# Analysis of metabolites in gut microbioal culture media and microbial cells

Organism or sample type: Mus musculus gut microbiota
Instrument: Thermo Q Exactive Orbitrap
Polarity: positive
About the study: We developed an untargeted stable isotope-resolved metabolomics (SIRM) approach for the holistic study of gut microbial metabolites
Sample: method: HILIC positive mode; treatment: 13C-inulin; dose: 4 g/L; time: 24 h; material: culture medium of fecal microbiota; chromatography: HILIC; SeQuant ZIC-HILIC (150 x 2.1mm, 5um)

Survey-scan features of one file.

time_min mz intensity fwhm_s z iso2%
1.01 88.0763 2.6e6 3 - -
1.01 141.0658 1.7e6 3 - -
1.03 184.1805 5.1e6 5 - -
1.03 157.1334 4.4e6 5 - -
1.03 159.1490 3.0e6 5 1 -
1.03 125.1074 2.4e6 5 - -
1.03 173.2010 2.0e6 4 - -
1.03 73.0768 1.7e6 4 - -
1.03 144.1381 1.5e6 5 - -
1.03 70.0659 1.4e6 4 - -
1.03 118.1228 1.4e6 32 - -
1.03 98.0968 9.4e5 4 - -
1.03 85.0766 8.7e5 5 - -
1.03 87.0922 8.2e5 5 - -
1.06 145.1698 3.2e6 14 - -
1.06 138.0912 1.8e6 6 - -
1.08 146.1650 2.7e6 4 1 8
1.08 194.0843 1.2e6 52 1 5
1.11 89.1078 2.9e6 14 - -
1.13 604.3828 1.3e6 9 1 -
1.13 158.1650 9.8e5 14 1 7
1.15 167.1541 4.1e6 10 - -
1.15 102.1280 4.0e6 9 - -
1.15 113.1075 2.6e6 9 - -
1.15 141.1133 1.5e6 7 - -
1.15 74.0993 9.5e5 9 - -
1.18 144.9273 9.1e5 9 - -
1.20 128.9535 3.9e6 10 1 -
1.30 100.0760 4.1e6 11 - -
1.36 122.0965 8.5e5 25 - -
1.48 72.0815 3.1e6 7 - -
1.49 100.0760 4.6e6 8 - -
1.50 72.0815 3.0e6 4 - -
1.63 72.0815 2.9e6 5 - -
1.67 122.0965 1.1e6 22 - -
1.76 135.1015 7.8e5 31 - -
1.82 604.5290 9.5e5 8 1 -
1.85 576.4977 2.6e6 12 1 -
1.85 578.5136 1.7e6 12 1 -
1.85 574.4824 1.2e6 11 1 -
1.94 655.5244 1.8e6 14 1 19
1.94 576.4652 1.7e6 13 1 -
1.94 584.2620 1.3e6 10 - -
1.94 460.3529 1.2e6 13 - -
1.97 344.3155 4.7e6 10 1 -
1.97 585.2697 4.2e6 11 1 8
1.97 461.3619 2.7e6 13 1 -
1.97 372.2926 1.7e6 11 1 -
1.97 344.2615 1.3e6 10 - -
1.97 641.5086 1.3e6 11 1 -
1.97 447.3461 1.1e6 20 - -
1.97 540.4256 8.9e5 13 - -
1.99 288.1988 4.3e6 11 1 -
1.99 302.2141 3.0e6 10 1 -
1.99 316.2302 2.9e6 11 1 -
1.99 283.2623 2.7e6 9 1 -
1.99 330.2456 2.4e6 10 - -
1.99 263.2366 2.1e6 11 1 -
1.99 459.3462 1.9e6 13 - -
1.99 277.2159 1.8e6 17 - -
1.99 285.2733 1.6e6 11 - -
1.99 313.2734 1.6e6 20 - -
1.99 466.1749 1.6e6 10 - -
1.99 287.2800 1.6e6 10 - -
1.99 255.2308 1.5e6 10 - -
1.99 253.2523 1.3e6 10 - -
1.99 293.1744 9.9e5 14 - -
1.99 798.5466 9.1e5 11 - -
1.99 417.2986 8.5e5 10 - -
1.99 321.2419 8.2e5 16 - -
2.02 279.2315 6.8e6 13 1 -
2.02 274.1831 6.5e6 11 1 5
2.02 297.2420 4.6e6 11 1 -
2.02 253.2159 3.5e6 10 - -
2.02 67.9088 2.7e6 6 - -
2.02 288.2529 1.5e6 11 - -
2.02 285.2421 1.4e6 13 - -
2.02 302.2681 9.2e5 13 - -
2.02 330.2630 9.1e5 10 - -
2.02 628.1933 9.0e5 10 1 -
2.02 443.3516 8.8e5 20 - -
2.02 235.2053 8.0e5 7 - -
2.04 703.5897 1.8e6 14 - -
2.04 299.2003 1.5e6 14 - -
2.04 315.2525 1.4e6 10 - -
2.04 450.3574 1.4e6 13 1 -
2.04 167.0338 1.0e6 9 - -
2.04 332.2789 1.0e6 10 - -
2.04 257.2422 1.0e6 9 - -
2.04 554.1754 9.5e5 9 - -
2.04 586.6298 8.5e5 19 - -
2.04 225.2211 8.5e5 10 - -
2.04 265.1432 7.7e5 10 - -
2.06 338.3412 7.6e6 9 - -
2.06 327.1909 6.0e6 10 1 -
2.06 538.1442 4.9e6 9 1 27
2.06 232.1363 4.0e6 9 1 -
2.06 637.3042 2.5e6 11 1 -
2.06 478.2980 2.0e6 9 1 -
2.06 313.2369 1.7e6 11 - -
2.06 406.2944 1.6e6 11 - -
2.06 311.2212 1.5e6 14 - -
2.06 682.3617 1.3e6 10 - -
2.06 317.2682 1.3e6 13 - -
2.06 478.1776 1.3e6 10 - -
2.06 269.2107 1.2e6 9 - -
2.06 505.0865 1.1e6 7 - -
2.06 248.0585 1.1e6 13 - -
2.06 221.0842 1.0e6 11 - -
2.06 308.0253 9.1e5 13 - -
2.06 480.1564 9.0e5 7 - -
2.09 281.0506 7.5e6 13 - -
2.09 654.3305 6.7e6 11 1 9
2.09 447.0989 6.1e6 10 1 23
2.09 299.0614 5.6e6 14 - -
2.09 355.0693 5.2e6 10 1 17
2.09 67.9088 4.9e6 6 - -
2.09 464.1255 4.8e6 10 1 24
2.09 445.1193 4.2e6 11 1 20
2.09 371.1006 4.1e6 10 1 19
2.09 663.4522 4.1e6 14 1 -
2.09 410.2282 3.5e6 9 1 -
2.09 689.5738 3.4e6 13 1 72
2.09 255.1588 3.0e6 11 - -
2.09 429.0880 3.0e6 11 1 35
2.09 389.1112 3.0e6 9 - -
2.09 705.5961 3.0e6 14 1 74
2.09 688.5701 2.7e6 13 - -
2.09 295.2265 2.5e6 14 - -
2.09 687.5670 2.4e6 14 - -
2.09 68.0196 2.4e6 10 - -
2.09 59.7953 2.3e6 10 - -
2.09 677.5643 2.3e6 13 1 65
2.09 704.5935 2.2e6 13 - -
2.09 686.5637 2.1e6 14 - -
2.09 693.5866 2.1e6 11 1 58
2.09 685.5600 2.1e6 14 - -
2.09 521.1174 2.0e6 11 1 31
2.09 371.2111 2.0e6 10 - -
2.09 564.1958 1.9e6 11 1 27
2.09 702.5861 1.9e6 13 - -
2.09 225.0427 1.9e6 16 - -
2.09 322.0773 1.9e6 14 - -
2.09 674.5545 1.8e6 13 - -
2.09 224.0625 1.8e6 13 - -
2.09 708.6057 1.7e6 16 - -
2.09 680.4790 1.7e6 13 1 -
2.09 676.5610 1.7e6 16 - -
2.09 272.1853 1.7e6 10 - -
2.09 673.5512 1.6e6 14 - -
2.09 298.0811 1.6e6 9 - -
2.09 709.6087 1.6e6 16 1 39
2.09 218.1208 1.6e6 7 - -
2.09 399.2498 1.5e6 10 - -
2.09 664.4885 1.5e6 16 1 -
2.09 285.0094 1.5e6 11 - -
2.09 672.5480 1.4e6 14 - -
2.09 683.5537 1.4e6 11 - -
2.09 684.5572 1.4e6 14 - -
2.09 250.1435 1.4e6 7 - -
2.09 66.1493 1.3e6 7 - -
2.09 293.2106 1.3e6 19 - -
2.09 312.2833 1.3e6 7 - -
2.09 300.1979 1.2e6 10 - -
2.09 682.5510 1.2e6 13 - -
2.09 76.0218 1.2e6 10 - -
2.09 167.0554 1.2e6 9 - -
2.09 301.2159 1.2e6 21 - -
2.09 701.5822 1.2e6 16 - -
2.09 519.1380 1.1e6 13 - -
2.09 571.5485 1.1e6 17 - -
2.09 441.7874 1.1e6 9 2 -
2.09 299.0788 1.1e6 11 - -
2.09 512.2859 1.1e6 13 - -
2.09 671.5440 1.1e6 14 - -
2.09 521.1386 1.1e6 7 - -
2.09 663.5489 9.9e5 11 - -
2.09 282.0493 9.1e5 14 - -
2.09 268.1725 9.0e5 6 - -
2.09 190.0713 8.9e5 9 - -
2.09 270.1791 8.6e5 7 - -
2.09 665.5561 8.5e5 13 - -
2.09 431.0673 8.5e5 6 - -
2.09 670.5411 8.4e5 11 - -
2.09 301.0582 8.2e5 10 - -
2.09 681.5466 7.9e5 11 - -
2.09 700.5791 7.7e5 14 - -
2.11 149.0233 5.0e6 17 - -
2.11 225.1887 4.5e6 9 - -
2.11 436.3413 3.9e6 9 1 -
2.11 313.2866 3.2e6 10 - -
2.11 365.3309 3.1e6 9 - -
2.11 430.2430 3.0e6 11 1 -
2.11 758.2198 2.3e6 17 1 66
2.11 272.1312 2.1e6 10 - -
2.11 675.5579 2.1e6 16 - -
2.11 407.2786 1.9e6 14 - -
2.11 384.7715 1.8e6 13 2 -
2.11 466.3520 1.6e6 10 - -
2.11 482.4043 1.6e6 9 - -
2.11 557.5326 1.6e6 17 - -
2.11 332.1190 1.5e6 11 - -
2.11 216.1593 1.5e6 13 - -
2.11 638.2139 1.5e6 13 1 37
2.11 438.3782 1.5e6 10 - -
2.11 65.9253 1.3e6 7 - -
2.11 331.2971 1.3e6 11 - -
2.11 354.1845 1.3e6 6 - -
2.11 421.3168 1.3e6 13 - -
2.11 295.2763 1.2e6 9 - -
2.11 317.2111 1.2e6 16 - -
2.11 370.2330 1.1e6 9 - -
2.11 381.1867 1.1e6 9 - -
2.11 300.0604 1.1e6 10 - -
2.11 206.1748 9.8e5 7 - -
2.11 484.3837 9.2e5 7 - -
2.11 224.1852 9.1e5 11 - -
2.11 526.4308 9.1e5 9 - -
2.11 319.2264 7.9e5 19 - -
2.11 585.6257 7.7e5 17 - -
2.11 188.0919 7.6e5 9 - -
2.13 366.3343 7.1e6 9 - -
2.13 355.2626 3.5e6 17 1 -
2.13 207.1781 3.1e6 10 - -
2.13 248.1315 2.2e6 10 - -
2.13 492.2761 1.8e6 10 - -
2.13 214.1436 1.4e6 11 - -
2.13 449.3478 1.4e6 10 - -
2.13 348.2738 1.3e6 7 - -
2.13 160.1693 1.1e6 9 - -
2.13 145.1012 1.0e6 11 - -
2.13 424.3630 9.2e5 7 - -
2.13 310.2677 9.2e5 6 - -
2.13 369.1955 8.9e5 7 - -
2.13 380.3364 7.9e5 6 - -
2.16 591.3170 7.2e6 10 1 -
2.16 385.2179 4.6e6 9 - -
2.16 376.2588 4.0e6 11 1 -
2.16 105.0701 3.4e6 10 - -
2.16 364.3185 3.0e6 10 - -
2.16 204.1052 2.3e6 10 - -
2.16 236.1279 2.3e6 10 - -
2.16 311.2710 2.1e6 10 - -
2.16 384.2133 2.1e6 13 - -
2.16 376.2228 2.0e6 10 - -
2.16 783.5749 1.9e6 7 1 -
2.16 389.2681 1.7e6 17 - -
2.16 440.3576 1.3e6 9 - -
2.16 363.3156 1.2e6 7 - -
2.16 225.0603 1.2e6 13 - -
2.16 293.2604 1.1e6 9 - -
2.16 590.3002 1.1e6 9 - -
2.16 415.1549 1.1e6 6 - -
2.16 222.1486 1.1e6 9 - -
2.16 452.2863 1.1e6 7 - -
2.16 394.3522 9.9e5 10 - -
2.16 581.6130 9.9e5 17 - -
2.16 379.1708 9.7e5 6 - -
2.16 324.1914 9.3e5 13 - -
2.16 331.2839 9.3e5 17 - -
2.16 133.1012 9.3e5 17 - -
2.16 235.1917 9.0e5 10 - -
2.16 147.1167 8.4e5 17 - -
2.16 500.3785 8.1e5 7 - -
2.16 594.6248 7.9e5 17 - -
2.16 182.1475 7.8e5 6 - -
2.16 415.3202 7.7e5 14 - -
2.18 785.5904 6.6e6 7 1 -
2.18 375.2889 6.4e6 9 1 -
2.18 266.0877 6.3e6 7 1 26
2.18 154.0862 5.6e6 10 - -
2.18 202.1436 4.8e6 7 - -
2.18 222.0978 4.7e6 7 - -
2.18 206.1571 4.6e6 9 1 -
2.18 556.5291 4.6e6 19 - -
2.18 365.1815 3.9e6 9 - -
2.18 445.3672 3.3e6 17 - -
2.18 204.1504 3.2e6 7 - -
2.18 570.5448 3.1e6 19 - -
2.18 416.1583 2.8e6 9 - -
2.18 432.1815 2.4e6 9 - -
2.18 160.0790 2.4e6 7 - -
2.18 236.1950 2.3e6 11 - -
2.18 524.3437 2.1e6 10 - -
2.18 542.5133 2.0e6 19 1 -
2.18 234.1884 1.7e6 11 - -
2.18 126.0915 1.7e6 11 - -
2.18 491.2856 1.5e6 7 - -
2.18 239.1386 1.4e6 24 - -
2.18 384.2950 1.4e6 7 - -
2.18 195.1379 1.4e6 14 - -
2.18 205.1538 1.3e6 6 - -
2.18 352.3052 1.3e6 10 - -
2.18 339.2676 1.3e6 9 - -
2.18 584.6232 1.3e6 17 - -
2.18 582.6161 1.3e6 17 - -
2.18 238.1347 1.2e6 7 - -
2.18 270.1010 1.2e6 6 - -
2.18 232.1816 1.1e6 10 - -
2.18 396.3313 1.1e6 11 - -
2.18 315.0928 1.1e6 10 - -
2.18 226.1799 1.1e6 7 - -
2.18 657.3629 1.1e6 7 - -
2.18 273.1799 1.1e6 6 - -
2.18 442.3370 1.1e6 9 - -
2.18 535.3238 9.7e5 7 - -
2.18 467.2775 9.6e5 7 - -
2.18 244.1906 9.5e5 9 - -
2.18 580.6098 9.5e5 17 - -
2.18 583.6195 9.4e5 17 - -
2.18 314.2070 8.7e5 7 - -
2.18 611.5342 7.6e5 6 - -
2.21 224.1045 5.8e6 9 - -
2.21 494.2929 5.7e6 9 1 -
2.21 220.0911 3.1e6 9 - -
2.21 120.0810 3.0e6 20 - -
2.21 356.2174 2.7e6 7 - -
2.21 240.1413 2.4e6 10 - -
2.21 223.1011 2.3e6 7 - -
2.21 468.2812 2.2e6 7 - -
2.21 439.2907 2.1e6 7 - -
2.21 196.1331 2.0e6 9 - -
2.21 427.3565 1.9e6 16 - -
2.21 460.2686 1.6e6 9 - -
2.21 285.1442 1.5e6 9 - -
2.21 308.2792 1.5e6 9 - -
2.21 151.0754 1.5e6 9 - -
2.21 291.2526 1.5e6 10 - -
2.21 315.1953 1.5e6 11 - -
2.21 491.2316 1.5e6 7 - -
2.21 279.1698 1.4e6 10 - -
2.21 119.0857 1.3e6 13 - -
2.21 558.3389 1.3e6 6 - -
2.21 510.3278 1.2e6 7 - -
2.21 485.3574 1.2e6 9 - -
2.21 221.0946 1.0e6 7 - -
2.21 127.1119 9.8e5 6 - -
2.21 342.2381 9.6e5 7 - -
2.21 237.1847 8.4e5 13 - -
2.21 241.1438 8.3e5 6 - -
2.21 135.1168 8.2e5 16 - -
2.21 463.3773 8.1e5 7 - -
2.21 149.1325 8.0e5 17 - -
2.21 275.2003 7.9e5 9 - -
2.23 267.1224 6.4e6 9 1 -
2.23 429.3722 6.3e6 17 1 -
2.23 105.0703 4.9e6 7 - -
2.23 243.1827 4.1e6 7 2 -
2.23 121.0651 4.0e6 7 - -
2.23 310.1182 3.7e6 7 - -
2.23 431.2872 3.5e6 7 - -
2.23 354.2018 3.1e6 9 - -
2.23 303.1700 2.9e6 11 1 -
2.23 446.3737 2.6e6 11 1 -
2.23 220.1727 2.5e6 13 - -
2.23 283.1173 2.5e6 10 - -
2.23 245.1856 2.4e6 10 - -
2.23 431.3517 2.0e6 14 - -
2.23 119.0494 1.8e6 13 - -
2.23 152.0706 1.8e6 10 - -
2.23 403.1750 1.8e6 7 - -
2.23 247.2265 1.8e6 10 - -
2.23 425.2390 1.7e6 7 - -
2.23 125.0962 1.7e6 7 - -
2.23 222.1124 1.7e6 10 - -
2.23 222.1794 1.7e6 17 - -
2.23 430.2842 1.7e6 7 - -
2.23 121.1014 1.7e6 10 - -
2.23 123.1170 1.6e6 16 - -
2.23 342.2017 1.5e6 10 - -
2.23 118.0653 1.3e6 20 - -
2.23 175.0753 1.2e6 7 - -
2.23 167.1066 1.2e6 7 - -
2.23 221.1760 1.2e6 14 - -
2.23 149.0962 1.1e6 14 - -
2.23 169.0858 1.1e6 9 - -
2.23 143.1067 1.1e6 7 - -
2.23 181.1221 1.1e6 11 - -
2.23 269.1747 1.1e6 13 - -
2.23 420.2010 1.1e6 6 - -
2.23 155.1066 1.1e6 9 - -
2.23 251.1638 1.1e6 10 - -
2.23 452.2313 1.0e6 6 - -
2.23 235.1690 1.0e6 14 - -
2.23 322.2121 9.6e5 6 - -
2.23 239.1639 9.2e5 11 - -
2.23 179.1066 9.1e5 10 - -
2.23 207.1379 8.0e5 6 - -
2.23 253.1544 7.6e5 9 - -
2.23 368.2181 7.6e5 11 - -
2.25 256.0854 7.8e6 6 - -
2.25 254.0787 5.3e6 6 - -
2.25 263.1961 5.1e6 6 - -
2.25 252.0720 4.4e6 6 - -
2.25 607.3801 3.8e6 7 1 -
2.25 166.0862 3.7e6 14 - -
2.25 150.0768 3.7e6 6 - -
2.25 293.1855 3.6e6 6 - -
2.25 190.1347 3.6e6 6 - -
2.25 123.0806 3.5e6 9 - -
